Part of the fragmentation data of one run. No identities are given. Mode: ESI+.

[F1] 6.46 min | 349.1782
m/z,intensidad
80.9460,8
173.1347,9
192.9565,11
218.0571,10
283.1935,10
303.2119,9
306.1482,9
322.1567,9
335.0092,8
349.1786,100

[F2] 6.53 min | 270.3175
m/z,intensidad
84.0607,4
86.1082,4
118.9211,3
224.9388,3
231.1242,3
235.2436,4
240.8604,6
247.2297,3
254.1273,4
270.3188,100

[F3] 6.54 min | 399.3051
m/z,intensidad
80.9519,10
85.0321,20
88.0376,11
184.0708,10
325.2096,11
337.2073,12
357.2284,10
378.0040,19
387.2725,11
399.3099,100

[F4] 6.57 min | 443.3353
m/z,intensidad
123.0839,9
204.0331,8
246.0205,9
258.0446,10
355.2083,10
384.3848,9
394.7491,11
402.7497,15
420.3111,8
443.3373,100

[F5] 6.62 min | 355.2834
m/z,intensidad
87.1049,9
149.0087,8
204.1376,9
207.2175,8
218.0404,8
225.1677,10
247.8983,7
331.3026,11
335.1752,9
355.2807,100

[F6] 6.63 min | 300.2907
m/z,intensidad
121.0978,8
142.1302,8
203.0221,8
235.1422,7
242.2953,6
263.2464,6
269.1609,7
282.2791,7
294.9684,10
300.2930,100

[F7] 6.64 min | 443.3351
m/z,intensidad
90.9822,7
118.0741,6
165.0625,8
289.8152,6
297.0654,6
307.2020,10
358.1761,7
386.2942,6
387.1032,5
443.3388,100

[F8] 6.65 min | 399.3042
m/z,intensidad
87.0482,4
115.9699,4
299.1593,4
321.2121,6
337.2687,4
339.2100,6
354.6911,5
379.7352,4
397.7942,5
399.3081,100

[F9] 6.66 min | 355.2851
m/z,intensidad
81.0759,15
95.0906,16
109.1050,13
121.1042,15
123.1199,14
245.2293,52
263.2379,100
264.2442,22
337.2767,56
355.2881,52

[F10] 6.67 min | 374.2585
m/z,intensidad
112.0309,8
131.0077,8
149.0170,10
163.1497,6
197.1192,8
206.1307,8
243.1444,7
263.2414,6
337.2058,22
374.2605,100

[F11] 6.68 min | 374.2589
m/z,intensidad
97.1056,24
109.1040,13
121.0369,14
149.0162,29
172.0823,15
206.1276,12
243.1579,14
263.2377,29
337.2070,49
374.2568,100

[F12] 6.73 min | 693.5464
m/z,intensidad
125.0051,16
184.0773,100
276.0237,15
282.2794,12
338.1047,12
486.0270,12
551.4909,15
552.5121,15
552.5447,20
553.5361,23

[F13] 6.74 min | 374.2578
m/z,intensidad
81.0736,7
123.1212,8
131.0063,6
149.0145,18
197.1249,12
263.2347,16
264.2389,7
337.2046,55
338.2022,10
374.2585,100

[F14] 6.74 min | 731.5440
m/z,intensidad
125.0040,6
184.0761,100
185.0807,5
374.2585,7
374.7618,3
375.2613,3
377.2666,72
378.2685,16
379.2752,3
551.9030,3

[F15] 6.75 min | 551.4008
m/z,intensidad
167.0266,10
197.1250,10
243.1510,8
337.2025,21
374.2563,100
374.7584,49
375.2610,24
375.7623,9
549.4166,8
551.3953,9

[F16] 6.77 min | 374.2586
m/z,intensidad
85.0338,15
89.0656,19
104.1103,13
129.0950,14
145.0684,16
206.0934,14
279.2133,13
337.2058,36
338.2137,22
374.2642,100

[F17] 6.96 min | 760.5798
m/z,intensidad
125.0048,4
184.0760,100
185.0798,4
186.0820,3
760.5868,20

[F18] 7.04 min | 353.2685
m/z,intensidad
97.1112,7
184.0730,9
260.0333,7
313.2468,8
319.2262,7
331.3004,19
338.3397,17
340.6525,8
351.2322,10
353.2647,100

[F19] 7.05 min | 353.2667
m/z,intensidad
85.1062,7
184.0696,10
259.0975,7
273.0761,10
308.0706,9
313.1059,8
313.3062,14
331.3235,11
338.3393,17
353.2679,100

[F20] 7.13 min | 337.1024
m/z,intensidad
80.9538,13
133.0042,10
164.8788,6
168.8716,7
187.0110,6
187.0433,6
214.9676,6
271.1689,6
335.1776,5
337.1049,100

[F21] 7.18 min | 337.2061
m/z,intensidad
122.0731,38
149.0167,37
166.9960,33
178.9833,45
189.0135,100
203.1181,57
211.0266,32
319.1873,50
335.1513,33
335.3462,49

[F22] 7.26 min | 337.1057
m/z,intensidad
147.1229,5
154.1303,6
171.0136,6
225.0078,6
240.1854,5
281.0844,6
310.1270,5
329.0645,10
335.2144,12
337.1085,100

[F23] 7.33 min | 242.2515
m/z,intensidad
84.0758,35
85.1080,16
95.0918,15
109.1016,18
203.1251,16
227.1622,19
242.2498,100

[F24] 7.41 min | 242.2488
m/z,intensidad
99.1208,6
113.0547,7
226.0862,4
242.2507,100

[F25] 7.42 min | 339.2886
m/z,intensidad
85.1066,7
193.0951,7
267.0780,9
276.0895,11
308.1439,8
317.1778,8
322.3074,8
337.1067,100
337.2872,10
339.2854,95

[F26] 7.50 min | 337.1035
m/z,intensidad
139.0856,60
162.9045,28
196.8730,30
206.1194,32
242.8493,35
282.1279,44
289.2576,35
319.2951,28
331.2057,100
335.2199,42

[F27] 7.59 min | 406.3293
m/z,intensidad
125.0021,6
184.0813,5
264.2685,10
277.1418,6
313.2014,7
339.2275,23
360.2852,5
360.3208,9
361.3254,6
406.3274,100

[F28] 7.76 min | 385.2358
m/z,intensidad
80.9508,6
179.1926,7
275.2719,8
321.3180,8
338.3456,17
348.7914,7
369.3044,5
383.0011,10
383.2770,21
385.2333,100

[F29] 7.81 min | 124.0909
m/z,intensidad
83.0660,6
114.0666,3
115.9513,6
124.0909,100

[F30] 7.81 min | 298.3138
m/z,intensidad
84.0867,13
91.0607,7
125.1021,6
144.1450,7
153.8360,8
184.8914,7
251.9519,5
256.2646,85
257.2685,32
298.3111,100

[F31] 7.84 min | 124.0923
m/z,intensidad
115.9674,12
124.0891,100

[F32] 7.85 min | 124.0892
m/z,intensidad
83.0682,9
116.9774,4
124.0897,100

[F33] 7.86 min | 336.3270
m/z,intensidad
81.0746,88
98.0879,62
115.0819,82
156.1480,100
168.9512,53
183.1776,56
184.8874,65
201.1686,62
254.8638,56
308.9049,59

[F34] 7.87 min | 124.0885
m/z,intensidad
81.0751,1
82.0655,3
83.0661,1
115.9612,3
116.9673,3
124.0907,100

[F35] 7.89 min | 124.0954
m/z,intensidad
83.0632,100
84.0515,48
116.9761,52

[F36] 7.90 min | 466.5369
m/z,intensidad
81.0737,6
140.0709,6
161.1021,5
226.9592,5
262.9177,6
333.1436,5
344.7931,6
375.9347,6
427.2772,8
466.5333,100

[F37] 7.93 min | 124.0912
m/z,intensidad
123.0977,16
124.0448,6
124.0904,100

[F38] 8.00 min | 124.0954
m/z,intensidad
83.0666,5
84.0663,6
124.0918,100

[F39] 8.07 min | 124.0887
m/z,intensidad
83.0660,1
115.9717,2
116.9755,4
124.0913,100

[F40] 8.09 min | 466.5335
m/z,intensidad
137.1364,5
155.1076,5
158.9642,5
184.8887,11
299.0829,6
324.9040,6
343.1187,5
425.0059,5
464.7459,6
466.5365,100

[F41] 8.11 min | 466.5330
m/z,intensidad
98.9880,5
175.1489,6
200.9517,5
235.1265,6
242.2948,6
267.1209,5
279.7966,6
430.1784,5
449.8222,6
466.5310,100

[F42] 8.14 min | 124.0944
m/z,intensidad
84.0647,4
97.0444,3
124.0907,100

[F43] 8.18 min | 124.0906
m/z,intensidad
83.0695,2
115.9657,2
124.0903,100

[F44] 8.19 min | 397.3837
m/z,intensidad
111.1195,12
123.1210,11
133.1052,11
135.1206,11
149.1356,16
175.1458,11
189.1611,12
288.2748,11
300.0029,10
397.3885,100

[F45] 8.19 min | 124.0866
m/z,intensidad
84.0602,62
115.9632,100

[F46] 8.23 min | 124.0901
m/z,intensidad
94.3435,4
124.0904,100

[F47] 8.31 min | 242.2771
m/z,intensidad
161.1076,55
162.0685,59
184.8935,100
224.1096,79

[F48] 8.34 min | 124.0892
m/z,intensidad
83.0680,3
84.0637,3
124.0910,100

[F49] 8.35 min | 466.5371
m/z,intensidad
184.0802,7
190.0988,7
284.8125,21
314.8864,6
364.1595,5
383.9956,9
424.7336,6
443.1810,6
446.9939,8
466.5357,100

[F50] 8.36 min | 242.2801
m/z,intensidad
85.1079,47
148.9524,50
165.0133,55
175.0878,45
184.8915,100

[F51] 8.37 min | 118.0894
m/z,intensidad
74.9422,4
76.9390,10
118.0905,100

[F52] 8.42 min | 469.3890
m/z,intensidad
170.0535,6
205.0887,7
270.8098,5
272.9756,7
398.9902,5
406.2271,7
408.2086,8
452.9756,5
466.5357,100
467.5388,36

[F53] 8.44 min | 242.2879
m/z,intensidad
100.1188,8
134.0782,5
158.9679,4
184.8918,18
198.0389,3
224.0570,6
242.2866,100

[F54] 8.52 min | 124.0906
m/z,intensidad
83.0662,1
107.0471,1
115.9713,1
124.0906,100

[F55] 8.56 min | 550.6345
m/z,intensidad
95.0872,4
161.1019,5
184.8928,8
298.3544,10
299.3529,8
384.7484,5
437.9568,4
547.4908,4
548.2935,4
550.6295,100

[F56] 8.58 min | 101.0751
m/z,intensidad
93.0635,6
101.0749,100

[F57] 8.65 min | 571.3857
m/z,intensidad
157.0859,23
184.8966,57
273.1937,27
300.2957,44
380.2352,26
474.7551,25
568.5775,58
569.3518,24
569.5644,29
571.3793,100

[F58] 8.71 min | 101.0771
m/z,intensidad
80.0033,7
98.0120,8
101.0751,100

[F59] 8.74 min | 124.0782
m/z,intensidad
83.0669,57
107.0604,67
115.9698,100
122.0845,46

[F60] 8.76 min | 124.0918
m/z,intensidad
107.0325,1
115.9620,1
116.9781,1
124.0910,100

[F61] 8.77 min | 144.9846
m/z,intensidad
102.0709,4
117.9829,5
121.9707,100
122.0086,4
131.9609,11
144.9848,24

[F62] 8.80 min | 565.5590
m/z,intensidad
158.9667,22
200.9680,24
226.9545,25
282.2791,100
283.2728,19
310.3105,66
311.3142,21
352.7986,20
362.9242,22
563.3615,17

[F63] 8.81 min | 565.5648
m/z,intensidad
158.9656,23
226.9527,28
281.3027,19
282.2838,100
283.2870,32
309.3388,20
310.3110,98
311.3173,27
328.3420,15
565.5722,76

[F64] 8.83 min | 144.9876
m/z,intensidad
121.9701,100
122.9733,2
123.9681,8
131.9598,13
135.9642,2

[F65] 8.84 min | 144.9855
m/z,intensidad
121.9700,100
131.9668,13
144.9851,24

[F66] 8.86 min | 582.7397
m/z,intensidad
80.9538,86
184.8944,100
206.1414,57
216.8796,53
272.9736,53
308.8929,94
324.2932,55
444.7228,71
492.7365,69
580.6346,55

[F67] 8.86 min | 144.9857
m/z,intensidad
91.9771,2
103.0518,3
117.9657,4
119.9797,5
121.9697,100
123.9673,5
131.9662,14
144.9852,26

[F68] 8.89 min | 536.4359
m/z,intensidad
133.1048,18
159.1208,12
175.1487,15
184.8912,22
185.1257,15
200.9640,10
282.2702,10
444.3724,44
445.3794,23
536.4354,100

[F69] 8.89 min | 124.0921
m/z,intensidad
82.0704,2
84.0440,2
116.9743,1
124.0906,100

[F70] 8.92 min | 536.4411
m/z,intensidad
119.0915,13
159.1237,10
161.1352,8
171.1201,15
197.1353,11
243.2204,9
333.2542,8
388.3135,8
444.3818,22
536.4402,100

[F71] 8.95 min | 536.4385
m/z,intensidad
119.0905,10
123.1235,8
133.1067,8
157.1038,19
177.1641,8
183.1191,16
199.1495,13
444.3733,40
445.3795,15
536.4384,100

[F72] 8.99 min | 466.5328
m/z,intensidad
180.9150,4
184.8887,7
220.8527,4
226.9418,3
242.2842,4
252.8800,5
282.8255,4
312.1724,3
352.8033,10
466.5334,100

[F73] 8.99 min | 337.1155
m/z,intensidad
126.0962,100
135.0035,54
138.0880,41
150.9828,39
152.1429,57
184.8960,74
200.9548,52
238.1010,39
240.0685,39
277.2068,48

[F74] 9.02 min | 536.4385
m/z,intensidad
119.0909,16
143.0889,14
159.1221,16
161.1368,11
169.1020,12
209.1381,13
224.1597,10
282.2756,17
444.3777,34
536.4358,100

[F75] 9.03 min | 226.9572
m/z,intensidad
90.9827,100
92.9843,9
108.9903,7
140.9988,7
158.9674,16
160.9191,10
160.9686,6
179.9843,6
184.9918,6
186.9885,7

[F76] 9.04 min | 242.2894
m/z,intensidad
85.1067,39
121.1051,39
140.1165,61
153.0070,39
179.9824,41
184.8979,100
196.9610,35
201.1140,39
227.1180,47

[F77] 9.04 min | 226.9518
m/z,intensidad
90.9824,100
119.9781,19
143.9661,16
145.9572,8
147.0856,7
158.9697,51
161.9694,8
184.9977,9
213.0581,7

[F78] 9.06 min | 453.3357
m/z,intensidad
82.9466,10
113.1419,9
120.0172,11
187.0415,37
216.9222,25
226.9410,9
284.8163,14
342.7673,10
414.2647,8
453.3319,100

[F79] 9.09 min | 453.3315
m/z,intensidad
90.9798,12
187.0408,100
188.0463,12
216.9271,31
218.9214,12
226.9522,15
227.9632,9
272.9794,11
284.8114,12
453.3365,91

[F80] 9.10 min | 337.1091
m/z,intensidad
93.0691,5
121.1074,6
140.0657,8
182.1904,6
199.0182,5
199.9953,8
222.1366,5
256.1051,6
276.1481,5
337.1045,100

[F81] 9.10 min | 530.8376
m/z,intensidad
90.9807,39
100.1233,11
158.9662,9
165.0769,9
191.9051,16
226.9529,100
228.9337,16
309.0948,9
336.9292,13
390.3380,10

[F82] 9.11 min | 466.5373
m/z,intensidad
162.8968,4
184.8938,4
226.9507,6
229.0306,4
248.0267,4
284.8109,6
302.8127,3
352.2366,5
352.8035,11
466.5364,100

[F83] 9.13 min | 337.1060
m/z,intensidad
107.9686,7
191.9005,5
193.1932,6
200.9555,11
208.9137,5
240.2207,6
259.2523,6
317.2132,5
321.2975,6
337.1058,100

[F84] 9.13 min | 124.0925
m/z,intensidad
83.0696,3
84.0505,1
107.0659,1
124.0906,100

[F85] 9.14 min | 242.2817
m/z,intensidad
85.1099,100
107.9718,56
132.9719,84
159.1999,81
172.9867,81
184.0734,75
184.8906,56

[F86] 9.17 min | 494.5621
m/z,intensidad
90.9838,23
158.9680,53
226.8773,7
233.0168,5
238.9824,6
242.8470,5
414.9619,5
431.3101,7
454.3232,8
494.5682,100

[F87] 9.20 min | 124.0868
m/z,intensidad
83.0659,86
107.0637,95
115.9677,100

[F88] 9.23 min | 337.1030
m/z,intensidad
90.9865,8
107.9723,6
184.8697,5
249.0004,7
267.0794,4
277.1429,5
279.1529,6
333.7531,4
335.2003,5
337.1046,100

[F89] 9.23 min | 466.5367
m/z,intensidad
90.9821,10
151.1158,4
158.9648,7
184.8905,13
226.9512,12
242.2839,6
284.7741,3
331.4120,4
464.3773,4
466.5367,100

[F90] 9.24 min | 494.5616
m/z,intensidad
90.9186,10
90.9804,40
158.9655,50
161.0225,7
181.1107,7
184.8952,10
191.9088,8
208.9086,7
284.8095,8
494.5668,100

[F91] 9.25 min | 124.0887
m/z,intensidad
82.0711,1
83.0650,2
115.9686,1
124.0905,100

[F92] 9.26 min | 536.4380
m/z,intensidad
119.0915,21
121.1072,12
145.1054,10
159.1209,14
177.1589,9
207.1186,11
444.3736,66
445.3776,46
518.5084,11
536.4362,100

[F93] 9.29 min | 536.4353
m/z,intensidad
119.0891,11
133.1048,12
157.1051,11
158.1142,9
183.1183,10
209.1333,9
333.2630,9
444.3771,72
445.3802,32
536.4379,100

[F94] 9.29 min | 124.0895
m/z,intensidad
83.0656,3
107.0645,3
116.9746,1
120.9006,2
124.0910,100

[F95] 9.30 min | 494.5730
m/z,intensidad
85.1063,5
90.9808,30
158.9661,60
184.8911,7
226.9536,7
326.8781,18
362.9276,8
405.1230,5
453.3267,5
494.5667,100

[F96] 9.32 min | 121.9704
m/z,intensidad
120.9678,5
121.9691,100
122.0753,4
122.1021,5

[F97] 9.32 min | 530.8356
m/z,intensidad
90.9824,18
118.0697,5
145.1101,6
158.9642,18
184.8878,6
190.9059,7
191.9032,8
226.9528,100
228.9699,7
301.8097,5

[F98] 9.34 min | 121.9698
m/z,intensidad
115.9759,8
121.9712,100

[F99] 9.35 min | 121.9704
m/z,intensidad
105.0720,7
121.9694,100

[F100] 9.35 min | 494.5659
m/z,intensidad
90.9816,17
153.0069,3
158.9665,27
226.9530,11
262.9876,4
284.8172,4
326.8778,4
326.9318,4
427.1574,4
494.5644,100

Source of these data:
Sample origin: Homo sapiens
Instrument: impact
Run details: time: day 18; clinical group: healthy; material: feces; extract: ethanol-water (9:1); method: C18 reverse phase, ESI positive, Maxis Impact HD
Title: Malawi Legume Study
Accession: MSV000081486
